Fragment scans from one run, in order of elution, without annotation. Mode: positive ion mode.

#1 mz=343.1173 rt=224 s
95.0543|8
105.0388|100
107.0538|6
123.0873|6
131.0555|6
137.0662|8
140.0533|10
149.0667|27
150.9902|8
153.0635|8
163.0829|69
181.0571|57
182.0619|6
195.0187|5
197.0207|6
215.0317|6
239.0103|14
265.0255|7
283.0393|27
284.0411|6
305.2360|11
323.2439|8

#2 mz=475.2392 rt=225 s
130.0711|11
156.0875|4
183.0997|22
184.0835|51
185.0876|7
188.0784|9
213.1312|4
229.1066|100
230.1094|17
233.0885|6
257.1038|5
263.1352|4
265.1519|7
267.1669|4
279.1517|5
297.1644|6

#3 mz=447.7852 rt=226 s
89.0642|100
102.0716|15
105.0397|15
133.0915|93
144.0840|20
149.0679|18
177.1205|30
179.0774|11
205.1006|13
218.1105|15
233.0879|69
234.0914|63
235.0965|51
240.1235|15
247.1023|13
251.0888|16
262.1352|13
277.1082|13
285.0748|13
321.1364|11
365.1641|20
425.2418|17

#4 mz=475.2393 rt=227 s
130.0714|13
146.0669|4
156.0879|5
183.0998|24
184.0840|65
185.0872|8
188.0788|10
213.1317|5
229.1070|100
230.1103|15
233.0887|21
263.1364|7
265.1520|11
267.1311|46
267.1647|5

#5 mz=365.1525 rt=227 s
99.0512|20
105.0387|35
119.0924|13
135.0861|14
149.0691|16
149.1049|16
163.1186|30
195.1086|14
197.0195|22
215.0304|25
246.1243|17
251.1310|19
285.0808|13
301.1075|24
303.1687|13
309.1812|15
319.1229|14
347.2002|15
349.2131|100
350.2165|20
363.1954|60
365.1570|89

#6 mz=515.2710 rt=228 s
103.0450|8
107.0901|15
127.0439|13
133.1076|100
134.1105|12
135.0865|16
137.1026|73
138.1064|12
145.0564|11
149.1385|19
151.0454|8
181.0586|10
191.1511|94
192.1536|14
209.1623|8
233.0887|14
267.1324|16
268.1359|13
301.1078|16
303.1307|8
305.1490|53
307.1655|13

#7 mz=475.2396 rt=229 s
130.0711|12
183.0994|23
184.0838|56
185.0864|6
188.0787|9
213.1337|4
229.1067|100
230.1097|13
233.0895|14
265.1517|11
267.1328|21
267.1688|4
472.2785|27
472.7803|22
473.2806|6

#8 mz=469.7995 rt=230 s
80.0588|13
89.0648|47
131.0904|21
133.0921|81
177.1179|34
221.1499|12
229.1034|15
233.0874|30
245.0802|12
251.0896|17
261.1186|43
262.1332|12
263.0959|14
263.1342|12
277.1091|16
308.2360|12
449.2674|16
467.2021|14
467.2470|46
467.2809|100
468.2545|19
468.2906|28

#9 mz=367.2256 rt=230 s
93.0728|5
95.0526|3
99.0483|5
105.0425|4
109.0689|4
123.0813|3
159.0876|4
167.0769|8
215.0326|3
221.1224|3
251.1365|34
252.1453|5
265.1539|4
275.0923|3
293.1466|6
309.1827|9
347.1974|4
349.2126|25
350.2162|8
365.1547|17
365.2088|41
367.2244|100

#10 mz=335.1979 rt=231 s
89.0651|4
105.0388|8
106.0417|4
149.0659|33
150.0707|19
163.0352|4
167.0782|4
197.0198|6
207.0665|5
215.0304|4
218.1064|3
221.0872|6
235.1020|6
241.1124|3
249.1277|3
249.1601|3
251.0910|4
277.1056|3
283.1252|3
333.0802|7
333.1865|6
335.1982|100

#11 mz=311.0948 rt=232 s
92.0541|22
108.0496|37
154.0683|10
155.0757|7
156.0186|40
156.0841|100
157.0871|6
173.0662|8
218.0332|8
230.0900|4
245.1142|11
311.0948|17

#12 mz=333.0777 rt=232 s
105.0388|23
149.0667|100
150.0700|13
181.0578|4

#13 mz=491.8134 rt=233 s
87.0488|13
89.0640|72
131.0782|14
133.0706|18
133.0929|100
144.0828|31
149.0641|12
166.0940|16
177.1205|35
207.0644|13
221.1473|11
233.0920|24
267.1294|12
279.1350|16
279.1649|19
281.1888|19
283.1658|26
301.1099|16
303.1523|25
319.1159|15
489.2888|24
490.2670|11

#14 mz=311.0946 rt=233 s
92.0540|23
108.0495|38
154.0683|12
155.0757|8
156.0185|38
156.0839|100
157.0867|6
173.0658|7
218.0319|7
230.0907|4
245.1137|10
311.0950|15

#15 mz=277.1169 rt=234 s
95.0545|5
105.0380|7
107.0545|4
107.0936|4
115.0596|4
116.0668|5
117.0751|6
119.0915|5
120.0867|11
145.1078|5
149.1021|5
151.0540|4
160.1216|4
161.1028|4
203.1381|4
211.0832|16
214.1657|7
215.0325|7
219.0705|5
225.0990|7
232.1785|12
277.1171|100

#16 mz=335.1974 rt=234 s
105.0375|6
105.0765|2
106.0409|2
130.0722|2
149.0656|19
150.0695|14
151.0781|2
153.0975|2
160.9989|2
161.1046|2
181.0586|5
197.0177|2
215.0309|4
227.1284|2
241.1078|3
255.1238|4
283.1224|3
285.0810|2
316.2046|2
319.1667|2
333.1827|3
335.1979|100

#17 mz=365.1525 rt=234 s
93.0764|14
105.0383|16
107.0920|14
110.0761|23
123.0864|19
133.1083|17
135.0871|21
149.0669|14
165.0988|14
167.1163|14
173.1413|14
191.1093|13
215.0309|32
251.1364|51
265.1524|14
279.1691|13
291.1702|14
293.1508|15
347.2015|22
349.2139|70
363.1944|47
365.1536|100

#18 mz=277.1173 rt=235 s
98.9801|5
105.0414|4
105.0749|5
107.0541|11
109.0690|4
116.9917|3
119.0821|4
123.0835|4
124.0944|5
131.0906|4
133.0709|10
135.0857|3
145.0717|5
147.0868|9
149.1029|4
157.0194|3
175.0359|4
177.0187|3
177.1257|3
215.0336|4
267.0765|3
277.1174|100

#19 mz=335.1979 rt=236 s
105.0390|22
106.0407|5
107.0542|26
135.0851|3
149.0666|38
150.0689|16
169.0674|3
178.0735|7
181.0256|3
181.0583|3
196.0852|4
197.0226|6
207.0433|5
215.0328|5
217.0460|3
223.0750|9
225.0538|6
249.0893|4
267.1012|4
285.0836|3
333.1802|4
335.1980|100

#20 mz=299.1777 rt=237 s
93.0741|4
95.0908|6
105.0759|6
107.0543|100
107.0898|6
108.0572|9
119.0905|5
121.0702|4
133.0712|16
135.1230|15
145.0731|6
145.1074|7
147.0875|9
161.1020|4
163.1196|23
181.1306|5
187.1206|5
227.1374|7
265.1544|5

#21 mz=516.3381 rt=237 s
73.0335|17
80.0598|10
89.0646|60
95.0905|10
102.0723|18
109.1058|15
111.0806|7
124.0857|10
127.0466|23
133.0923|57
135.1234|36
137.1040|8
145.0549|9
155.1081|8
175.1561|18
177.1201|20
193.1669|28
211.1791|45
233.0896|13
305.1494|100
306.1517|14
307.1678|13

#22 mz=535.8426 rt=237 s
89.0656|78
102.0723|11
133.0921|100
144.0835|39
146.1014|17
166.0972|23
177.1204|42
181.0594|21
188.1106|19
191.0474|14
221.1467|21
233.0882|15
265.1228|11
277.1063|10
293.1493|13
311.1617|12
323.1651|17
325.1494|12
337.1219|13
513.3018|10
533.3027|32
534.2979|17

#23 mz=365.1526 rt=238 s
95.0533|19
105.0403|18
110.0777|41
111.0840|12
133.1091|12
147.1230|17
149.1022|13
153.0964|12
181.0528|12
205.1326|14
207.0596|18
221.1258|12
249.1288|14
251.0950|15
251.1418|12
277.1014|15
302.2022|21
347.2007|30
349.2146|60
363.1949|54
363.2293|79
365.1532|100

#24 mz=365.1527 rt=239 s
93.0753|11
105.0386|17
110.0765|89
111.0852|12
135.0869|16
137.1040|14
149.0685|11
156.0865|40
167.0795|14
181.0936|12
241.0841|15
259.0961|19
277.1087|24
289.1525|11
302.2004|15
317.1041|16
347.1915|20
349.2148|31
363.1566|11
363.1928|63
363.2305|100
365.1563|89

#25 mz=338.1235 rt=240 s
95.0908|41
105.0448|31
107.0894|50
119.0913|34
121.0721|29
123.0863|44
125.0677|29
131.0938|32
135.0852|36
145.1089|31
149.0669|29
149.1015|43
151.0807|29
157.1109|30
161.1025|36
167.0786|40
215.0343|54
239.0501|34
271.0727|29
275.0670|32
336.2029|100
338.1274|53

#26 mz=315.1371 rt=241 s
105.0387|38
107.0549|10
149.0668|100
150.0697|8

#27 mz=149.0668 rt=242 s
77.0432|30
78.0479|5
95.0538|42
105.0411|100
106.0416|4
149.0667|13

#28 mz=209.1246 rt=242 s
77.0439|4
95.0545|15
105.0387|100
149.0666|52

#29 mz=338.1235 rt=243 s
105.0744|31
112.9979|28
123.0868|47
133.1061|29
139.0831|32
147.0889|47
149.0673|25
149.1042|29
151.1187|32
157.1089|37
176.0805|26
181.0911|28
197.0252|38
199.1039|33
211.0779|26
215.0319|25
247.0987|37
261.1131|25
304.2045|40
322.2171|67
336.2018|100
338.1246|43

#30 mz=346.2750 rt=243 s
60.0503|57
95.0900|17
97.1063|38
99.0863|27
105.0394|31
107.0915|24
109.1057|46
125.1018|62
137.1013|16
140.1510|31
142.1299|94
155.1143|69
160.1408|86
163.0832|21
171.1115|30
173.1260|62
189.1213|22
196.1422|100
211.1435|38
214.1534|38
232.1642|19
346.2773|61

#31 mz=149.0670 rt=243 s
77.0433|23
95.0543|33
105.0399|100
106.0428|9
149.0669|25

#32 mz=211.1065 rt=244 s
77.0440|5
95.0542|13
105.0393|100
106.0437|9
149.0669|45
150.0709|5

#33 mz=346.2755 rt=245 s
60.0499|34
93.0731|25
97.1062|28
105.0387|50
107.0539|24
107.0914|46
109.1056|63
123.0885|27
125.1023|46
140.1508|37
142.1299|52
153.0986|28
155.1147|100
160.1402|67
163.0824|31
173.1255|63
181.0603|22
196.1433|48
211.1444|27
214.1531|24
232.1654|25
346.2759|57

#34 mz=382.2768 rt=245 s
175.1271|3
179.1389|3
262.2273|5
290.2254|66
291.2263|9
292.2357|3
308.2354|14
382.2775|100

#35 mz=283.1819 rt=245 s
107.0545|100
108.0585|9
121.0714|5
133.0709|20
147.0863|12
197.0230|6
215.0330|5

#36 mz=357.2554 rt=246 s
84.0855|100
85.0901|7
95.0907|6
105.0390|25
105.0764|8
107.0906|8
111.0834|7
119.0927|7
129.1089|57
130.0934|64
133.1093|10
147.1226|52
148.1272|8
149.1032|7
151.0824|8
163.0836|36
165.1349|6
193.1317|15
275.2242|8
321.2323|29
322.2376|7
357.2578|11

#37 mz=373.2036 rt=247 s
81.0753|14
85.0333|28
97.0348|21
105.0750|25
109.0692|13
119.0882|17
121.1070|15
127.0470|12
133.1082|51
137.0671|15
141.0625|11
145.0566|16
147.1245|100
148.1257|17
149.0670|19
149.1416|12
151.0830|14
151.1179|14
165.1360|19
175.1215|23
193.1317|48
211.1431|11

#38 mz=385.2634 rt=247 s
70.0716|7
115.0936|8
116.0753|8
121.1068|9
123.0870|7
130.0716|25
130.1031|7
133.1071|9
147.1227|12
156.0875|15
158.1013|15
175.1266|49
183.1009|27
184.0852|100
188.0804|7
193.1298|13
229.1081|49
291.2285|7
382.2797|8
383.2200|10
383.2758|11
385.2630|32

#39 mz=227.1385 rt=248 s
67.0584|15
79.0584|47
81.0742|38
83.0540|11
91.0585|41
93.0744|69
95.0547|34
95.0904|100
105.0413|44
105.0756|35
107.0548|60
107.0912|58
117.0742|29
119.0909|32
121.0706|32
121.1064|29
130.0816|18
135.1239|86
145.1078|73
146.1123|12
149.0681|25
163.1196|79

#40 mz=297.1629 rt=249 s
105.0748|20
107.0545|57
133.0716|100
134.0746|9
215.0321|4

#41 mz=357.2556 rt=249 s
84.0862|100
93.0737|6
105.0389|26
105.0745|7
107.0916|9
109.0709|6
119.0905|7
123.0878|7
129.1081|48
130.0924|56
131.0938|11
133.1084|8
141.0614|6
147.1224|46
148.1264|10
149.0666|8
155.0861|6
163.0828|20
165.1360|9
193.1304|12
293.2383|6
321.2313|29

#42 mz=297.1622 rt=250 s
93.0756|7
105.0744|20
107.0530|37
107.0881|8
109.0685|11
111.0840|6
121.1054|7
123.0854|9
123.1231|6
133.0712|100
133.1061|6
134.0736|7
147.1250|6
149.0666|8
153.0968|7
179.0112|6
197.0227|12
209.1268|5
211.0818|6
213.0638|6
215.0321|25
295.1616|6

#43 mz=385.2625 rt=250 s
70.0693|14
109.0702|8
112.0926|22
115.0924|9
116.0761|36
130.1029|7
133.1057|9
147.1238|13
158.1008|32
167.0805|8
175.1271|91
193.1325|20
210.1593|16
262.1919|11
277.0999|8
305.0943|14
307.2162|7
308.2007|19
337.1204|10
350.2241|11
367.2527|8
385.2619|100

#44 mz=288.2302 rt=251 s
85.0332|100
86.0360|4
144.1094|10
229.1529|9
288.2299|12

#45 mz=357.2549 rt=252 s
84.0855|100
85.0887|8
105.0389|7
119.0913|4
129.1085|15
130.0924|92
131.0949|6
133.1086|14
137.0660|5
147.1222|35
163.0835|7
165.1348|6
175.1195|5
193.1318|12
248.2097|5
275.2249|15
276.2138|4
293.2369|21
294.2200|4
321.2306|8
339.2427|5
357.2557|11

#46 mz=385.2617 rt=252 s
70.0687|12
95.0553|7
105.0757|9
112.0912|24
114.1075|7
116.0765|32
130.1049|13
133.1060|11
135.0873|7
145.1100|9
147.1246|14
158.1006|27
175.1268|100
193.1319|17
210.1589|14
262.1925|12
308.2025|20
326.2108|7
353.2646|7
367.2543|7
383.2197|10
385.2619|94

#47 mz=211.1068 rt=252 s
95.0543|13
105.0392|100
106.0428|8
149.0670|45
150.0678|5

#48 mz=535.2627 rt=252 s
85.0329|26
97.0331|30
121.1067|10
127.0448|47
133.1064|36
137.0672|18
141.0610|12
145.0570|55
147.1238|54
151.1201|10
165.1346|26
170.0668|23
175.1210|15
193.1317|100
194.1354|20
211.1437|36
272.0771|13
281.0865|11
323.1624|11
325.1447|12
337.1201|31
533.2978|31

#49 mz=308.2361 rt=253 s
122.0658|4
136.0820|5
179.1384|9
192.1464|4
262.2285|12
290.2246|72
291.2281|14
308.2361|100

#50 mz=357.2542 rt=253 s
84.0852|100
105.0381|21
105.0756|9
109.0702|6
129.1086|13
130.0923|85
131.0964|5
133.1073|15
137.0661|9
147.1221|37
148.1262|7
155.1143|6
163.0827|18
165.1361|5
185.1166|17
193.1299|11
247.0942|7
275.2244|12
293.2355|20
321.2314|7
339.2442|7
357.2506|7

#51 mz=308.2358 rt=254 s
122.0658|5
123.0731|4
136.0818|7
179.1385|12
192.1468|4
262.2288|13
290.2243|70
291.2283|14
308.2358|100

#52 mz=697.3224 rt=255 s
85.0334|15
97.0341|17
109.0323|8
127.0445|31
133.1082|15
145.0562|67
146.0592|10
147.1239|36
163.0680|12
165.1349|19
175.1191|11
181.0585|8
193.1310|100
194.1345|16
211.1419|57
212.1464|7
229.1540|16
337.1814|8
355.1904|27
357.2524|23
373.2034|23
485.1896|13

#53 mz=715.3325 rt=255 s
85.0328|17
97.0330|14
109.0330|9
127.0450|42
133.1069|13
145.0566|92
147.1237|32
148.1273|6
163.0684|22
165.1350|17
175.1192|9
193.1314|100
194.1344|13
211.1422|74
212.1453|11
229.1542|28
337.1787|10
355.1899|39
356.1942|8
357.2539|8
373.2016|39
374.2051|6

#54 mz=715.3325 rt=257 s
85.0322|13
97.0328|13
109.0332|11
126.0607|15
127.0451|31
133.1075|10
145.0562|72
147.1237|40
163.0675|19
165.1333|21
175.1194|13
193.1309|100
194.1345|13
204.0951|43
211.1421|76
212.1451|8
229.1532|28
337.1786|10
355.1903|29
356.1954|11
373.2020|31
374.2045|9

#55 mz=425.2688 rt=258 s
95.0899|10
105.0367|8
121.1093|7
123.0865|8
139.0818|11
149.0698|8
149.1031|7
151.0803|7
153.0002|10
155.1115|7
157.0988|8
165.0989|10
167.0773|7
180.9969|17
183.1091|7
197.0880|11
227.1467|7
231.1343|16
253.1175|8
423.2170|23
423.2551|68
425.2691|100

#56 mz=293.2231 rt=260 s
93.0750|15
95.0882|17
97.0681|24
105.0380|17
105.0740|14
107.0907|26
119.0901|19
121.0704|16
121.1047|28
125.0653|100
127.1169|29
135.1224|30
145.1059|22
147.0871|16
149.1033|33
163.1190|49
191.1155|24
209.1270|34
211.0840|16
215.0303|13
246.1954|18
291.2284|15

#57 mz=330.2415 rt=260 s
97.0680|4
105.0386|28
107.0917|4
121.1063|5
123.0855|6
125.0654|25
127.1174|11
135.1217|6
145.1076|5
149.0664|100
149.1027|6
150.0701|4
155.1145|6
163.1182|11
181.1305|9
191.1150|14
209.1263|62
210.1298|8
277.1909|5
295.2014|8

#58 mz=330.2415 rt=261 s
95.0900|5
105.0383|32
121.1049|4
125.0644|23
127.1170|9
149.0658|100
149.1037|5
150.0689|5
155.1132|6
163.1185|7
181.1314|7
191.1134|10
209.1261|43
210.1301|6
295.2029|7

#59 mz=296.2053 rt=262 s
93.0747|10
97.0678|18
105.0376|9
107.0895|13
109.1058|8
119.0919|9
125.0656|52
127.1178|18
133.1071|14
135.0853|10
135.1239|17
137.0663|9
147.1235|10
149.1380|11
163.1176|18
166.1516|13
197.0160|9
209.1266|33
215.0341|20
249.2464|12
277.2382|100
278.2433|24

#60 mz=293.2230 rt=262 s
93.0737|10
95.0893|15
107.0914|11
119.0907|11
123.0839|12
125.0659|40
127.1172|13
131.0912|11
133.1056|16
147.0894|10
147.1224|14
149.0679|12
149.1015|14
163.1180|28
166.1546|10
179.1607|10
191.1157|17
209.1267|19
215.0317|27
274.2299|10
277.2381|100
278.2430|11

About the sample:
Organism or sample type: Homo sapiens
Mass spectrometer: maXis
Preparation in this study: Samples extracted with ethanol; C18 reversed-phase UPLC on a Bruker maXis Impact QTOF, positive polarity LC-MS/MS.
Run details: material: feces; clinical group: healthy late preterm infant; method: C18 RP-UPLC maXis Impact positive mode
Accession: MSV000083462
